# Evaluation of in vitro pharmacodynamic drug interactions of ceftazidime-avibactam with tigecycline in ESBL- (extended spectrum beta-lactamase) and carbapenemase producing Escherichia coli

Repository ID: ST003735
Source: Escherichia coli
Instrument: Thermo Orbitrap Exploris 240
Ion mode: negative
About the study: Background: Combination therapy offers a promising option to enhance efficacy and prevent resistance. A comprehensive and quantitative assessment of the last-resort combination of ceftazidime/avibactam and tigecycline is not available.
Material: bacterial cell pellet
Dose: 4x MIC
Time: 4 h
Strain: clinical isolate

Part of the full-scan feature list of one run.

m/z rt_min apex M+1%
850.0226 9.08 1.6e5 -
605.0038 9.08 1.3e5 -
235.1215 9.08 1.1e5 -
320.9972 9.09 4.4e5 -
656.9964 9.09 2.5e5 -
304.1311 9.10 1.4e5 -
263.0127 9.10 1.2e5 -
305.0969 9.10 1.1e5 -
591.0241 9.10 8.4e4 -
518.0643 9.11 1.5e5 -
119.0730 9.11 9.4e4 -
802.0138 9.11 7.8e4 -
141.0207 9.12 1.1e6 -
121.0612 9.12 2.9e5 -
141.0241 9.12 2.5e5 -
234.9760 9.12 9.8e4 -
614.0827 9.13 4.3e5 15
696.0854 9.13 2.7e5 -
545.0156 9.13 1.0e5 -
286.0707 9.14 9.5e5 -
354.0585 9.14 1.7e5 -
266.1149 9.14 1.3e5 -
778.0885 9.14 1.3e5 -
449.0738 9.14 8.9e4 -
207.0421 9.15 1.8e6 -
267.1182 9.15 1.2e6 -
368.0742 9.15 1.2e6 8
450.0772 9.15 1.1e6 9
532.0799 9.15 7.6e5 13
203.0643 9.15 3.1e5 -
190.0520 9.15 3.1e5 -
180.0232 9.15 1.1e5 -
600.0670 9.15 1.1e5 -
367.0710 9.15 9.7e4 -
130.0875 9.15 8.8e4 -
431.1244 9.15 8.2e4 -
140.9945 9.16 4.3e5 -
436.0616 9.16 1.5e5 -
141.0402 9.18 4.6e5 -
272.1730 9.18 9.5e4 -
